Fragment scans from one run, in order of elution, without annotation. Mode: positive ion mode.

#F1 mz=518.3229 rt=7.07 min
102.969; 5 / 105.069; 6 / 117.091; 5 / 131.043; 5 / 133.102; 7 / 166.174; 6 / 172.139; 5 / 175.135; 7 / 175.162; 5 / 176.012; 6 / 184.074; 7 / 227.157; 5 / 229.067; 6 / 231.129; 6 / 293.906; 6 / 301.148; 6 / 317.151; 6 / 339.367; 6 / 353.208; 5 / 375.196; 6 / 440.532; 6 / 471.255; 5 / 482.314; 12 / 482.808; 5 / 489.828; 11 / 515.303; 5 / 516.317; 6 / 518.323; 100

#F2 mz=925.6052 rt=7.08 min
131.074; 4 / 140.066; 3 / 164.125; 3 / 202.073; 3 / 237.146; 3 / 301.141; 14 / 302.142; 6 / 303.146; 5 / 357.211; 3 / 413.061; 3 / 481.324; 3 / 509.790; 3 / 525.652; 4 / 538.256; 3 / 558.779; 3 / 563.478; 3 / 588.549; 3 / 601.208; 3 / 628.829; 3 / 644.006; 4 / 657.693; 3 / 678.658; 3 / 700.157; 3 / 717.837; 3 / 853.587; 3 / 922.007; 6 / 923.026; 5 / 925.605; 100

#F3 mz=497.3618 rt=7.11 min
81.071; 23 / 98.985; 22 / 124.039; 23 / 125.049; 20 / 136.065; 18 / 149.096; 19 / 161.005; 21 / 171.076; 18 / 172.951; 20 / 214.893; 18 / 237.241; 19 / 259.149; 21 / 267.137; 18 / 303.197; 18 / 303.925; 18 / 314.135; 21 / 322.959; 18 / 332.050; 18 / 381.200; 17 / 395.143; 18 / 431.246; 52 / 432.259; 23 / 449.259; 74 / 463.130; 19 / 467.303; 31 / 495.307; 48 / 495.692; 18 / 497.357; 100

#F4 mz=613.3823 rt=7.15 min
54.086; 4 / 103.080; 5 / 117.088; 8 / 131.070; 8 / 136.127; 5 / 151.156; 5 / 198.144; 5 / 265.192; 5 / 273.152; 5 / 275.114; 7 / 305.159; 5 / 311.193; 4 / 331.223; 5 / 332.233; 6 / 335.123; 6 / 337.098; 6 / 337.126; 5 / 420.834; 5 / 468.277; 5 / 476.170; 5 / 568.501; 5 / 576.387; 5 / 577.372; 54 / 577.869; 29 / 578.380; 8 / 578.880; 5 / 611.365; 7 / 613.383; 100

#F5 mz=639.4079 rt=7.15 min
89.058; 4 / 131.070; 6 / 157.126; 4 / 171.071; 4 / 199.091; 5 / 226.253; 4 / 233.171; 5 / 339.225; 6 / 340.216; 4 / 343.949; 4 / 357.230; 7 / 363.284; 6 / 372.246; 5 / 385.275; 4 / 428.054; 4 / 444.279; 4 / 459.172; 4 / 467.241; 4 / 553.279; 4 / 599.384; 4 / 599.885; 8 / 600.395; 4 / 606.373; 9 / 635.900; 19 / 636.398; 16 / 636.901; 10 / 637.405; 4 / 639.405; 100

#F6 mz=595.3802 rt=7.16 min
83.009; 2 / 111.039; 2 / 155.062; 2 / 192.067; 3 / 250.169; 2 / 259.133; 3 / 296.135; 2 / 301.139; 4 / 317.199; 3 / 338.661; 3 / 339.226; 2 / 375.238; 4 / 393.733; 3 / 418.802; 2 / 440.070; 3 / 454.184; 3 / 486.511; 2 / 488.829; 2 / 555.862; 5 / 556.367; 2 / 557.360; 4 / 562.352; 5 / 573.146; 2 / 591.868; 10 / 592.371; 9 / 592.865; 7 / 593.387; 3 / 595.381; 100

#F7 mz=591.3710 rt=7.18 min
108.086; 4 / 117.094; 6 / 131.069; 9 / 142.042; 4 / 158.057; 4 / 230.114; 8 / 242.138; 4 / 245.104; 4 / 247.209; 4 / 281.158; 4 / 293.210; 8 / 295.182; 4 / 301.157; 4 / 320.253; 5 / 339.218; 9 / 389.261; 4 / 406.201; 4 / 433.894; 5 / 447.297; 5 / 509.296; 6 / 510.319; 4 / 533.342; 7 / 555.365; 32 / 555.433; 4 / 555.863; 27 / 556.862; 10 / 589.823; 4 / 591.371; 100

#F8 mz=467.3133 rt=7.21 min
95.085; 4 / 107.952; 5 / 111.043; 4 / 121.099; 5 / 135.117; 4 / 143.084; 5 / 151.070; 5 / 167.057; 5 / 187.132; 4 / 189.058; 4 / 191.108; 4 / 230.057; 5 / 239.066; 4 / 277.139; 5 / 313.157; 4 / 317.187; 4 / 317.242; 11 / 323.031; 4 / 336.284; 4 / 339.221; 8 / 340.228; 6 / 357.234; 5 / 362.235; 7 / 395.176; 4 / 409.240; 4 / 464.300; 11 / 465.308; 8 / 467.315; 100

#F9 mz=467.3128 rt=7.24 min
101.059; 9 / 113.074; 11 / 127.059; 9 / 145.018; 11 / 149.089; 9 / 159.114; 10 / 170.115; 9 / 177.101; 9 / 191.188; 13 / 194.939; 10 / 208.019; 9 / 217.073; 10 / 232.992; 9 / 274.158; 10 / 288.188; 9 / 291.267; 9 / 317.242; 11 / 321.211; 14 / 339.215; 15 / 353.183; 9 / 355.234; 9 / 355.264; 9 / 357.244; 22 / 429.293; 10 / 464.304; 18 / 465.211; 9 / 465.313; 9 / 467.311; 100

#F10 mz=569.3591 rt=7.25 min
117.086; 2 / 119.083; 2 / 136.081; 2 / 149.091; 2 / 157.119; 3 / 171.120; 2 / 175.130; 3 / 255.028; 2 / 264.150; 2 / 301.137; 3 / 302.146; 3 / 303.145; 5 / 313.202; 4 / 331.250; 3 / 334.198; 3 / 344.049; 3 / 387.847; 3 / 420.313; 3 / 476.266; 2 / 513.303; 3 / 533.349; 4 / 533.849; 3 / 535.311; 2 / 536.312; 4 / 540.353; 4 / 540.862; 5 / 567.030; 2 / 569.359; 100

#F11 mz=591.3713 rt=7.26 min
101.057; 3 / 112.964; 5 / 121.098; 4 / 132.013; 3 / 166.061; 4 / 201.127; 3 / 203.089; 3 / 219.204; 4 / 266.192; 4 / 267.154; 3 / 292.901; 4 / 293.172; 5 / 307.226; 3 / 321.236; 5 / 322.245; 3 / 327.196; 4 / 357.231; 4 / 360.880; 4 / 387.291; 3 / 405.211; 4 / 533.333; 6 / 554.380; 3 / 562.365; 7 / 562.889; 3 / 579.719; 4 / 583.242; 4 / 589.357; 4 / 591.370; 100

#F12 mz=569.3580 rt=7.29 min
96.090; 3 / 99.975; 4 / 109.068; 4 / 117.091; 6 / 121.105; 4 / 138.050; 3 / 146.101; 4 / 163.100; 4 / 174.134; 3 / 237.183; 3 / 261.954; 4 / 277.168; 3 / 277.964; 4 / 301.140; 3 / 322.873; 4 / 328.175; 4 / 339.201; 3 / 343.275; 3 / 358.242; 3 / 361.180; 5 / 366.236; 3 / 420.883; 4 / 433.348; 3 / 533.341; 4 / 540.363; 7 / 541.349; 4 / 567.361; 4 / 569.358; 100

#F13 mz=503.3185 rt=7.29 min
101.057; 5 / 132.911; 6 / 165.088; 5 / 175.133; 6 / 210.097; 6 / 211.107; 6 / 211.223; 6 / 217.123; 5 / 222.753; 6 / 262.244; 6 / 281.181; 5 / 288.161; 6 / 320.885; 6 / 347.061; 5 / 359.865; 6 / 363.870; 6 / 368.274; 6 / 382.218; 6 / 387.193; 6 / 409.264; 6 / 438.170; 5 / 467.308; 60 / 467.813; 34 / 467.899; 5 / 468.312; 14 / 468.813; 9 / 490.364; 6 / 503.317; 100

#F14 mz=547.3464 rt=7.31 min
79.059; 4 / 96.957; 4 / 103.045; 6 / 176.992; 4 / 184.071; 5 / 197.102; 4 / 200.097; 4 / 205.116; 4 / 255.163; 4 / 260.162; 3 / 317.197; 4 / 321.214; 4 / 325.910; 3 / 333.181; 4 / 345.236; 5 / 348.963; 4 / 375.203; 5 / 404.016; 3 / 414.743; 4 / 446.280; 3 / 463.831; 4 / 486.261; 4 / 518.333; 6 / 518.840; 5 / 519.336; 5 / 519.853; 4 / 522.326; 4 / 547.345; 100

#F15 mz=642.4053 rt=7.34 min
89.059; 5 / 117.090; 4 / 129.057; 4 / 131.070; 9 / 132.075; 4 / 202.098; 4 / 247.031; 4 / 284.166; 4 / 297.252; 4 / 339.225; 7 / 343.224; 7 / 344.219; 4 / 345.189; 6 / 345.235; 9 / 346.270; 8 / 346.317; 5 / 357.231; 5 / 370.863; 6 / 577.379; 6 / 606.396; 41 / 606.895; 22 / 607.015; 4 / 607.394; 11 / 607.478; 4 / 607.896; 5 / 639.418; 5 / 640.409; 6 / 642.405; 100

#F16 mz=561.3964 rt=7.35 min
45.935; 7 / 133.082; 7 / 159.056; 7 / 161.076; 8 / 226.140; 7 / 240.917; 8 / 257.026; 7 / 261.054; 9 / 265.943; 8 / 270.314; 8 / 293.187; 7 / 297.108; 8 / 309.180; 8 / 311.870; 7 / 333.177; 9 / 335.285; 7 / 347.180; 8 / 350.867; 8 / 369.378; 7 / 388.273; 8 / 413.805; 7 / 456.055; 8 / 464.710; 7 / 491.783; 7 / 534.333; 7 / 556.737; 7 / 558.849; 7 / 561.395; 100

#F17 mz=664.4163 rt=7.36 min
103.076; 5 / 105.069; 5 / 119.081; 5 / 131.068; 9 / 131.083; 5 / 215.994; 5 / 217.158; 5 / 256.058; 5 / 268.960; 5 / 339.218; 7 / 341.237; 5 / 343.225; 8 / 357.233; 7 / 383.217; 6 / 574.394; 5 / 585.756; 5 / 612.399; 7 / 618.420; 5 / 625.719; 5 / 628.411; 39 / 628.487; 6 / 628.914; 24 / 629.427; 15 / 629.910; 7 / 661.392; 8 / 661.455; 6 / 662.383; 6 / 664.419; 100

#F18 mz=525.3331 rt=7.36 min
117.091; 5 / 125.142; 4 / 133.100; 4 / 149.028; 4 / 160.990; 5 / 161.101; 4 / 165.059; 4 / 194.105; 4 / 197.113; 4 / 212.080; 4 / 232.938; 4 / 281.168; 5 / 296.139; 6 / 329.913; 4 / 340.831; 4 / 340.871; 4 / 358.231; 4 / 368.866; 4 / 373.235; 4 / 481.365; 5 / 483.380; 5 / 487.851; 5 / 489.819; 4 / 496.327; 7 / 496.834; 9 / 513.870; 4 / 523.650; 4 / 525.332; 100

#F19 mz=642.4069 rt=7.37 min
86.094; 6 / 100.114; 5 / 131.069; 7 / 189.113; 5 / 201.099; 6 / 287.106; 5 / 305.184; 5 / 319.222; 10 / 321.240; 7 / 327.221; 6 / 339.219; 11 / 343.223; 19 / 344.225; 9 / 345.238; 5 / 346.271; 18 / 347.270; 14 / 375.231; 5 / 377.236; 5 / 381.725; 6 / 386.224; 5 / 606.391; 46 / 606.890; 36 / 606.970; 5 / 607.396; 20 / 638.887; 6 / 639.399; 9 / 640.422; 11 / 642.405; 100

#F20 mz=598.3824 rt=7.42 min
131.071; 4 / 153.135; 4 / 168.187; 4 / 181.190; 5 / 209.067; 4 / 240.933; 4 / 271.152; 4 / 301.143; 6 / 309.235; 6 / 321.240; 9 / 345.245; 5 / 359.876; 4 / 373.208; 4 / 397.831; 4 / 497.247; 4 / 511.740; 4 / 536.368; 25 / 562.372; 32 / 562.869; 21 / 563.371; 10 / 563.875; 6 / 568.700; 4 / 569.381; 5 / 569.867; 6 / 582.371; 5 / 590.263; 5 / 595.287; 4 / 598.379; 100

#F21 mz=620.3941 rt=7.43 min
131.070; 8 / 168.003; 5 / 203.823; 4 / 274.931; 6 / 287.959; 5 / 289.946; 8 / 292.923; 5 / 321.240; 8 / 331.953; 6 / 351.961; 5 / 371.206; 4 / 376.346; 4 / 393.975; 7 / 395.970; 6 / 415.970; 10 / 455.987; 9 / 457.980; 6 / 475.995; 6 / 477.084; 4 / 477.993; 12 / 540.004; 30 / 558.015; 14 / 573.338; 4 / 584.376; 21 / 584.884; 17 / 585.391; 6 / 602.025; 4 / 620.393; 100

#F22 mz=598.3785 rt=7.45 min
131.077; 5 / 151.149; 3 / 201.113; 3 / 205.085; 3 / 205.803; 4 / 212.157; 3 / 215.138; 3 / 293.209; 3 / 297.236; 4 / 298.243; 3 / 299.252; 4 / 299.904; 3 / 301.139; 6 / 303.173; 4 / 321.241; 4 / 338.208; 3 / 403.286; 3 / 495.652; 3 / 508.216; 3 / 523.204; 3 / 562.366; 11 / 562.878; 4 / 569.376; 4 / 569.881; 7 / 570.378; 4 / 582.381; 4 / 587.306; 3 / 598.379; 100

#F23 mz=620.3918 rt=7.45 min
108.084; 4 / 149.100; 3 / 206.974; 3 / 287.948; 4 / 289.946; 4 / 321.241; 3 / 329.177; 4 / 329.953; 3 / 331.954; 6 / 347.165; 5 / 354.941; 4 / 393.964; 6 / 413.976; 4 / 432.211; 3 / 455.994; 4 / 475.990; 3 / 477.990; 14 / 540.007; 26 / 541.007; 4 / 558.022; 5 / 560.017; 3 / 563.375; 5 / 584.381; 5 / 584.886; 4 / 591.401; 8 / 591.898; 4 / 602.017; 5 / 620.393; 100

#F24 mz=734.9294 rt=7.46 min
291.216; 4 / 301.147; 6 / 313.201; 4 / 325.006; 4 / 333.228; 4 / 351.229; 4 / 369.259; 4 / 371.227; 4 / 437.334; 5 / 457.334; 9 / 458.336; 11 / 482.201; 4 / 496.224; 9 / 516.358; 5 / 554.258; 4 / 583.875; 4 / 663.459; 5 / 672.489; 4 / 679.465; 4 / 697.955; 4 / 723.950; 11 / 724.438; 9 / 731.452; 4 / 731.925; 10 / 732.419; 15 / 732.924; 9 / 733.409; 4 / 734.927; 100

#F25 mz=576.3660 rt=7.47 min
115.082; 4 / 133.106; 5 / 175.131; 6 / 188.149; 4 / 199.060; 4 / 205.105; 5 / 222.908; 4 / 273.149; 4 / 277.215; 4 / 301.140; 8 / 302.152; 4 / 319.816; 4 / 322.270; 5 / 340.199; 4 / 350.342; 4 / 351.362; 4 / 372.241; 4 / 375.203; 5 / 386.904; 5 / 391.299; 5 / 439.240; 4 / 540.034; 4 / 540.361; 21 / 540.855; 13 / 541.822; 5 / 547.613; 4 / 548.377; 4 / 576.366; 100

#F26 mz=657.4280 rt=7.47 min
76.022; 4 / 84.046; 5 / 86.100; 5 / 108.024; 6 / 117.059; 5 / 127.061; 4 / 145.105; 5 / 169.010; 4 / 195.095; 5 / 196.141; 5 / 233.147; 5 / 313.194; 7 / 321.011; 5 / 355.228; 5 / 364.909; 5 / 402.320; 5 / 435.146; 4 / 458.836; 4 / 493.278; 5 / 495.346; 5 / 496.741; 5 / 504.315; 5 / 505.347; 5 / 546.121; 5 / 612.428; 5 / 654.393; 5 / 655.381; 4 / 657.429; 100

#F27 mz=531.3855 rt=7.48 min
117.089; 6 / 160.992; 3 / 168.037; 3 / 186.118; 3 / 194.105; 3 / 198.136; 3 / 201.099; 4 / 209.107; 3 / 231.090; 3 / 259.139; 4 / 290.172; 3 / 295.093; 3 / 321.111; 3 / 324.125; 3 / 326.247; 3 / 332.043; 3 / 341.212; 3 / 418.830; 3 / 460.357; 3 / 464.230; 3 / 467.293; 3 / 496.328; 45 / 496.503; 3 / 496.831; 24 / 497.334; 14 / 497.821; 6 / 529.348; 4 / 531.385; 100

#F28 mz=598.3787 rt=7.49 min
61.905; 2 / 87.046; 2 / 117.088; 3 / 118.095; 2 / 122.104; 2 / 133.090; 2 / 133.983; 2 / 151.117; 2 / 175.133; 2 / 177.114; 2 / 180.066; 2 / 210.092; 2 / 216.125; 2 / 290.145; 2 / 301.146; 3 / 302.136; 2 / 312.109; 2 / 321.232; 2 / 322.268; 3 / 343.223; 2 / 361.184; 2 / 419.230; 2 / 421.728; 2 / 562.371; 2 / 569.378; 3 / 569.876; 6 / 595.391; 2 / 598.378; 100

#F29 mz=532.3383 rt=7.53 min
48.027; 8 / 109.103; 7 / 117.093; 9 / 129.070; 13 / 131.072; 16 / 171.110; 7 / 175.134; 8 / 181.006; 9 / 182.080; 7 / 193.091; 7 / 211.182; 8 / 231.121; 7 / 233.043; 8 / 256.160; 7 / 263.898; 8 / 270.128; 8 / 289.039; 8 / 330.379; 9 / 351.240; 8 / 417.014; 8 / 421.818; 8 / 481.320; 7 / 496.328; 90 / 496.409; 8 / 496.832; 55 / 497.340; 16 / 497.833; 10 / 532.338; 100

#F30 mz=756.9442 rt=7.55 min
191.089; 5 / 205.156; 5 / 209.136; 5 / 244.165; 5 / 301.132; 6 / 349.238; 5 / 388.696; 5 / 417.699; 5 / 479.337; 5 / 482.198; 5 / 483.367; 5 / 540.227; 6 / 578.751; 5 / 592.336; 5 / 659.126; 5 / 670.963; 6 / 671.437; 8 / 724.938; 5 / 726.941; 5 / 731.472; 5 / 745.946; 12 / 746.460; 7 / 752.982; 7 / 753.487; 11 / 753.927; 10 / 754.426; 9 / 754.938; 28 / 756.942; 100

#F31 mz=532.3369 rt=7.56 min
101.099; 12 / 105.067; 11 / 117.092; 14 / 126.093; 13 / 126.940; 10 / 132.986; 13 / 201.102; 12 / 212.099; 12 / 234.177; 12 / 247.056; 15 / 270.919; 13 / 281.941; 10 / 307.699; 11 / 317.240; 12 / 339.221; 11 / 345.149; 12 / 355.215; 11 / 377.236; 12 / 420.239; 15 / 433.128; 13 / 450.823; 12 / 474.765; 13 / 495.846; 11 / 496.329; 65 / 496.836; 43 / 497.323; 12 / 524.340; 12 / 532.343; 100

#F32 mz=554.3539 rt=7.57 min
106.074; 6 / 133.084; 6 / 135.120; 6 / 137.122; 6 / 147.112; 5 / 157.123; 5 / 158.901; 5 / 182.050; 6 / 191.163; 5 / 202.056; 6 / 203.100; 5 / 215.162; 5 / 224.922; 5 / 244.243; 6 / 287.150; 6 / 291.152; 5 / 313.171; 5 / 404.156; 5 / 420.174; 5 / 440.258; 5 / 447.270; 8 / 516.834; 5 / 518.341; 11 / 525.351; 15 / 525.843; 14 / 526.361; 8 / 551.367; 5 / 554.354; 100

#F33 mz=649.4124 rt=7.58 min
77.061; 5 / 108.086; 6 / 131.073; 18 / 133.087; 6 / 159.121; 6 / 179.000; 6 / 230.112; 6 / 235.127; 6 / 280.918; 5 / 283.218; 6 / 308.143; 5 / 313.896; 6 / 337.099; 6 / 346.232; 6 / 390.903; 6 / 391.815; 6 / 406.209; 7 / 490.829; 8 / 555.851; 7 / 595.185; 6 / 607.288; 5 / 611.912; 11 / 613.402; 60 / 613.907; 11 / 614.404; 7 / 620.414; 5 / 647.450; 6 / 649.413; 100

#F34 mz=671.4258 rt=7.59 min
100.082; 5 / 117.087; 5 / 131.070; 10 / 133.092; 5 / 161.136; 6 / 162.989; 5 / 173.055; 5 / 182.118; 5 / 193.112; 5 / 207.100; 6 / 231.087; 6 / 273.139; 6 / 371.229; 5 / 379.305; 5 / 420.158; 5 / 445.172; 6 / 540.773; 5 / 573.123; 5 / 591.360; 7 / 624.208; 7 / 634.368; 6 / 635.412; 44 / 635.917; 38 / 636.420; 20 / 647.385; 5 / 668.409; 13 / 669.399; 10 / 671.424; 100

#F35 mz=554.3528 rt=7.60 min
123.117; 4 / 146.120; 4 / 159.126; 4 / 194.107; 4 / 214.131; 4 / 216.104; 4 / 227.010; 4 / 233.178; 4 / 238.167; 4 / 249.095; 4 / 281.175; 4 / 305.364; 4 / 316.285; 4 / 331.172; 8 / 389.267; 4 / 403.829; 4 / 436.225; 4 / 438.786; 4 / 456.229; 4 / 493.981; 4 / 499.008; 4 / 505.339; 4 / 516.344; 7 / 525.345; 8 / 525.846; 9 / 551.365; 6 / 552.350; 4 / 554.353; 100

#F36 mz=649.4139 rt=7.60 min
95.087; 5 / 131.069; 11 / 142.033; 6 / 158.965; 6 / 219.054; 4 / 280.262; 4 / 306.891; 5 / 333.147; 5 / 337.136; 4 / 349.188; 4 / 368.878; 4 / 369.229; 4 / 384.815; 4 / 440.203; 4 / 448.172; 6 / 453.287; 5 / 487.841; 4 / 530.614; 4 / 537.275; 5 / 554.226; 4 / 613.401; 24 / 613.900; 13 / 614.401; 15 / 626.868; 5 / 627.784; 5 / 646.384; 8 / 647.436; 5 / 649.414; 100

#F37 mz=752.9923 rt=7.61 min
99.069; 5 / 108.082; 4 / 117.089; 9 / 124.054; 5 / 191.106; 5 / 212.812; 5 / 218.120; 5 / 269.217; 4 / 272.081; 5 / 315.201; 5 / 318.190; 5 / 348.169; 6 / 362.714; 5 / 424.154; 4 / 437.289; 6 / 453.740; 6 / 468.368; 6 / 472.979; 4 / 487.327; 4 / 496.343; 5 / 504.445; 5 / 545.379; 4 / 623.091; 5 / 746.428; 5 / 750.427; 8 / 750.464; 9 / 750.930; 7 / 752.991; 100

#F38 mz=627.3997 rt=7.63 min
89.968; 5 / 103.074; 11 / 129.052; 6 / 150.022; 6 / 216.116; 6 / 221.906; 7 / 222.904; 6 / 235.014; 6 / 240.920; 9 / 259.143; 6 / 271.112; 6 / 297.152; 8 / 313.205; 8 / 319.226; 7 / 321.232; 6 / 403.873; 5 / 443.257; 9 / 449.819; 6 / 480.313; 5 / 552.285; 6 / 591.394; 37 / 591.894; 24 / 592.392; 9 / 598.884; 6 / 623.870; 7 / 624.374; 21 / 625.380; 11 / 627.401; 100

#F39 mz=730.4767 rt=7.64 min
99.077; 3 / 108.088; 3 / 117.090; 4 / 134.087; 3 / 137.111; 3 / 157.129; 3 / 166.087; 3 / 186.129; 3 / 207.106; 3 / 211.150; 3 / 299.181; 3 / 320.086; 3 / 321.243; 3 / 335.258; 3 / 342.197; 3 / 392.886; 3 / 476.287; 3 / 515.362; 3 / 528.309; 3 / 546.344; 3 / 641.430; 3 / 641.926; 9 / 726.974; 4 / 727.440; 3 / 727.521; 5 / 728.448; 3 / 728.518; 4 / 730.474; 100

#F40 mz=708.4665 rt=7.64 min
95.087; 3 / 101.097; 3 / 117.089; 5 / 132.996; 2 / 148.010; 4 / 169.020; 3 / 194.060; 2 / 215.164; 5 / 223.098; 2 / 243.054; 2 / 307.139; 3 / 350.190; 2 / 353.161; 3 / 397.105; 2 / 400.082; 2 / 498.799; 2 / 515.357; 3 / 523.298; 4 / 532.048; 2 / 545.360; 7 / 546.149; 2 / 592.985; 3 / 622.758; 2 / 633.435; 2 / 662.694; 3 / 706.915; 2 / 706.952; 3 / 708.464; 100

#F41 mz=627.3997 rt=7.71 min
89.060; 2 / 101.059; 2 / 103.042; 2 / 108.082; 2 / 117.092; 3 / 125.019; 2 / 155.087; 2 / 157.120; 2 / 195.114; 2 / 233.175; 2 / 245.100; 2 / 301.142; 2 / 303.140; 2 / 304.254; 2 / 331.221; 4 / 335.192; 2 / 339.192; 2 / 348.282; 2 / 361.180; 2 / 378.241; 2 / 399.256; 2 / 419.225; 2 / 535.316; 2 / 598.398; 4 / 599.402; 2 / 624.032; 3 / 625.448; 2 / 627.401; 100

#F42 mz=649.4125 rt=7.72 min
108.084; 3 / 117.089; 2 / 131.069; 3 / 157.122; 3 / 175.135; 3 / 177.117; 3 / 186.134; 3 / 191.177; 3 / 206.011; 3 / 231.080; 2 / 249.101; 3 / 249.154; 3 / 283.178; 3 / 308.895; 2 / 317.179; 3 / 324.214; 3 / 335.255; 16 / 337.196; 3 / 339.287; 3 / 340.218; 3 / 348.292; 3 / 483.792; 3 / 620.410; 3 / 620.913; 4 / 621.417; 6 / 635.789; 3 / 647.435; 4 / 649.414; 100

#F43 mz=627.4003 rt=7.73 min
115.078; 2 / 117.089; 4 / 143.098; 2 / 167.085; 2 / 229.001; 2 / 240.914; 2 / 255.158; 2 / 273.179; 2 / 278.892; 2 / 279.211; 2 / 289.151; 2 / 294.206; 2 / 301.136; 2 / 303.134; 2 / 313.150; 2 / 317.123; 2 / 321.240; 2 / 333.165; 2 / 348.286; 3 / 361.174; 2 / 455.330; 2 / 561.351; 2 / 579.963; 2 / 591.380; 3 / 598.393; 4 / 599.903; 2 / 624.376; 2 / 627.399; 100

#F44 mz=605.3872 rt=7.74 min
103.042; 3 / 108.084; 2 / 117.092; 3 / 143.058; 2 / 161.088; 2 / 199.147; 2 / 220.941; 3 / 223.125; 2 / 226.035; 2 / 273.174; 3 / 291.224; 2 / 301.142; 3 / 317.152; 5 / 331.226; 6 / 335.252; 2 / 433.238; 3 / 491.972; 2 / 525.352; 2 / 547.698; 3 / 556.408; 2 / 570.379; 3 / 576.381; 8 / 576.883; 2 / 577.892; 3 / 579.781; 2 / 603.379; 2 / 603.651; 2 / 605.387; 100

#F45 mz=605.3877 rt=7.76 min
101.099; 2 / 111.110; 2 / 165.092; 5 / 166.095; 3 / 166.131; 2 / 179.101; 3 / 198.035; 2 / 206.108; 2 / 207.151; 2 / 245.138; 2 / 313.215; 2 / 327.225; 3 / 331.214; 4 / 335.256; 8 / 336.256; 4 / 471.351; 3 / 506.788; 2 / 545.375; 3 / 546.089; 2 / 547.365; 7 / 547.686; 2 / 548.041; 3 / 549.328; 3 / 569.367; 4 / 569.431; 2 / 576.882; 5 / 577.390; 3 / 605.386; 100

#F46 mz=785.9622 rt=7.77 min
157.119; 6 / 187.093; 5 / 210.039; 4 / 278.899; 7 / 335.259; 6 / 366.118; 7 / 389.191; 4 / 424.160; 6 / 429.282; 7 / 446.737; 8 / 471.340; 8 / 472.353; 8 / 482.200; 5 / 494.368; 5 / 540.236; 9 / 574.884; 4 / 747.469; 5 / 756.950; 5 / 774.982; 6 / 775.474; 13 / 775.985; 11 / 782.015; 9 / 782.514; 7 / 782.958; 10 / 783.005; 7 / 783.456; 7 / 783.953; 8 / 785.963; 100

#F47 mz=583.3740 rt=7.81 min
108.007; 3 / 117.055; 3 / 161.129; 4 / 221.006; 3 / 222.955; 4 / 255.069; 3 / 307.228; 4 / 321.892; 4 / 327.225; 3 / 331.191; 5 / 367.855; 3 / 390.227; 3 / 392.366; 3 / 407.043; 3 / 433.224; 3 / 494.290; 3 / 495.802; 3 / 502.278; 3 / 528.350; 7 / 546.446; 3 / 547.865; 5 / 554.364; 10 / 554.872; 5 / 555.887; 3 / 563.319; 4 / 575.390; 3 / 580.348; 5 / 583.373; 100

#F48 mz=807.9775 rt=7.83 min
136.004; 6 / 157.154; 8 / 175.137; 10 / 201.167; 6 / 210.045; 12 / 215.153; 7 / 225.107; 6 / 291.209; 6 / 361.863; 6 / 395.206; 7 / 410.149; 9 / 468.195; 8 / 527.310; 6 / 597.393; 6 / 632.417; 6 / 721.499; 9 / 722.009; 8 / 722.489; 6 / 737.965; 6 / 797.006; 8 / 797.983; 8 / 804.024; 11 / 804.520; 17 / 804.964; 7 / 805.026; 14 / 805.485; 7 / 806.406; 22 / 807.976; 100

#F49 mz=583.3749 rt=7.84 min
133.089; 4 / 159.081; 5 / 183.080; 4 / 213.119; 4 / 268.080; 4 / 290.125; 4 / 294.991; 4 / 301.140; 6 / 301.196; 4 / 305.244; 4 / 307.240; 4 / 311.123; 4 / 313.197; 4 / 319.130; 4 / 326.262; 4 / 339.881; 5 / 389.218; 5 / 400.838; 5 / 411.394; 5 / 438.778; 4 / 482.970; 5 / 528.015; 6 / 554.368; 12 / 554.872; 12 / 561.965; 5 / 563.329; 4 / 580.343; 4 / 583.373; 100

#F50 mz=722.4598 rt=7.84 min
79.061; 2 / 87.041; 4 / 108.087; 6 / 117.091; 7 / 130.046; 3 / 157.106; 2 / 175.128; 2 / 215.144; 3 / 225.166; 2 / 233.171; 4 / 258.219; 2 / 313.203; 2 / 320.132; 3 / 326.154; 2 / 329.173; 3 / 344.245; 2 / 381.154; 2 / 394.172; 2 / 428.812; 3 / 468.381; 2 / 505.339; 3 / 552.724; 2 / 638.508; 2 / 656.822; 3 / 693.451; 4 / 697.441; 3 / 698.376; 2 / 722.459; 100

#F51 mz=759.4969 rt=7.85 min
89.060; 3 / 117.091; 2 / 144.075; 3 / 157.124; 3 / 213.131; 2 / 218.137; 3 / 251.185; 2 / 255.154; 2 / 285.135; 2 / 301.179; 3 / 331.184; 2 / 344.968; 2 / 471.350; 3 / 495.873; 2 / 526.250; 2 / 552.285; 3 / 651.448; 2 / 689.244; 3 / 693.451; 2 / 751.931; 2 / 753.984; 3 / 755.456; 2 / 755.972; 2 / 756.480; 3 / 757.439; 2 / 757.475; 3 / 757.938; 2 / 759.494; 100

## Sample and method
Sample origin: Mus musculus
Acquired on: maXis
Material: feces
Method: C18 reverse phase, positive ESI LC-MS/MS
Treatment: drinking water only (control)
Time: day after treatment: d16
Treatment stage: Post-treatment
Tags: Metabolomics
MassIVE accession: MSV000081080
